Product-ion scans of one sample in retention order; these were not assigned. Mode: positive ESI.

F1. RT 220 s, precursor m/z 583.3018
120.080 -- 36
136.075 -- 14
166.088 -- 29
183.146 -- 15
217.136 -- 18
223.107 -- 66
224.113 -- 15
229.157 -- 35
233.127 -- 35
318.146 -- 19
344.195 -- 15
386.175 -- 23
458.753 -- 21
473.240 -- 43
474.251 -- 13
483.225 -- 100
484.223 -- 32
580.350 -- 17

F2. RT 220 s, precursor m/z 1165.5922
183.147 -- 11
217.132 -- 34
233.123 -- 9
245.128 -- 43
246.131 -- 17
318.143 -- 10
344.197 -- 18
386.176 -- 8
445.243 -- 11
473.241 -- 13
483.222 -- 28
484.232 -- 7
570.283 -- 13
655.382 -- 9
683.378 -- 26
693.356 -- 9
943.495 -- 19
1165.592 -- 100

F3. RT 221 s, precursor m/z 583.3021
120.081 -- 49
136.075 -- 29
166.085 -- 63
177.098 -- 14
211.141 -- 15
217.131 -- 24
223.105 -- 66
229.151 -- 30
233.128 -- 33
245.129 -- 26
261.122 -- 18
344.199 -- 41
390.722 -- 19
473.233 -- 34
483.223 -- 100
484.227 -- 33
570.288 -- 17
580.353 -- 13

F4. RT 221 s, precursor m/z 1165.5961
183.150 -- 7
217.129 -- 18
219.148 -- 7
233.127 -- 15
245.127 -- 32
246.133 -- 8
261.127 -- 15
344.194 -- 17
445.242 -- 7
473.240 -- 15
474.241 -- 10
483.222 -- 20
484.227 -- 7
570.287 -- 15
683.378 -- 17
684.383 -- 12
694.365 -- 9
1165.588 -- 100

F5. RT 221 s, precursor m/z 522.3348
86.095 -- 45
101.069 -- 18
130.048 -- 43
147.077 -- 100
166.062 -- 22
183.149 -- 45
211.141 -- 26
223.152 -- 27
234.125 -- 30
251.147 -- 53
260.161 -- 42
279.142 -- 19
288.201 -- 18
364.236 -- 39
376.200 -- 26
449.293 -- 29
470.298 -- 31
522.335 -- 27

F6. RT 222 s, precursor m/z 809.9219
198.122 -- 8
226.116 -- 12
227.119 -- 12
245.130 -- 12
261.121 -- 11
344.198 -- 20
358.173 -- 100
463.905 -- 8
465.214 -- 12
473.238 -- 14
489.525 -- 10
597.276 -- 8
675.353 -- 22
683.390 -- 15
684.386 -- 9
807.448 -- 14
807.954 -- 15
809.913 -- 14

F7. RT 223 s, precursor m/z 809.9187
86.096 -- 18
198.120 -- 28
217.131 -- 34
226.120 -- 37
233.123 -- 15
243.105 -- 15
245.123 -- 28
319.150 -- 25
344.195 -- 20
358.171 -- 100
359.170 -- 26
549.005 -- 14
806.462 -- 22
806.974 -- 33
807.405 -- 18
807.483 -- 30
807.960 -- 66
809.925 -- 43

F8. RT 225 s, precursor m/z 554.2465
142.124 -- 6
242.005 -- 6
264.018 -- 6
270.091 -- 5
411.187 -- 6
453.007 -- 6
460.559 -- 6
488.176 -- 5
488.700 -- 5
500.214 -- 7
505.424 -- 6
506.235 -- 5
518.225 -- 13
519.230 -- 11
522.241 -- 5
536.236 -- 12
552.603 -- 9
554.243 -- 100

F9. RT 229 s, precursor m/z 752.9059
147.076 -- 11
181.098 -- 15
199.109 -- 18
217.130 -- 26
231.075 -- 9
233.134 -- 15
244.129 -- 100
245.128 -- 26
316.890 -- 13
344.194 -- 10
356.951 -- 10
465.203 -- 11
487.281 -- 9
514.608 -- 10
519.500 -- 9
631.360 -- 9
683.368 -- 16
729.975 -- 10

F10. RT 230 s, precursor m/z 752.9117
183.147 -- 8
208.103 -- 8
211.147 -- 8
224.934 -- 8
244.128 -- 100
245.125 -- 19
261.124 -- 8
278.016 -- 10
357.125 -- 9
357.205 -- 8
411.263 -- 10
447.966 -- 10
590.156 -- 10
622.011 -- 10
643.191 -- 9
656.386 -- 8
683.374 -- 11
749.443 -- 9

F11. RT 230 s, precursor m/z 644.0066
253.108 -- 4
281.222 -- 6
351.196 -- 6
421.507 -- 4
430.214 -- 5
433.255 -- 5
451.360 -- 4
480.286 -- 4
518.946 -- 6
537.251 -- 6
540.196 -- 4
564.077 -- 4
572.203 -- 4
601.296 -- 5
635.374 -- 5
641.005 -- 11
641.506 -- 4
644.010 -- 100

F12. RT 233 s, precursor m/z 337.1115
97.054 -- 58
107.085 -- 53
189.162 -- 63
198.941 -- 63
222.940 -- 60
224.021 -- 58
225.041 -- 56
244.934 -- 60
249.012 -- 72
275.160 -- 58
276.069 -- 100
284.007 -- 100
288.991 -- 49
294.907 -- 49
295.145 -- 70
296.043 -- 79
318.876 -- 49
331.208 -- 65

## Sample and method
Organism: Homo sapiens
MS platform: impact
Preparation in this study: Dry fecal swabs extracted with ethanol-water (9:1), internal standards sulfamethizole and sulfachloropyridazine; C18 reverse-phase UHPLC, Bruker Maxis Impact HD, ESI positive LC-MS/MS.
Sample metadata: method: C18 reverse phase, ESI positive, Maxis Impact HD; time: day 0; extract: ethanol-water (9:1); material: feces; clinical group: healthy
Data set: Malawi Legume Study
Tags: Stool, metabolomics
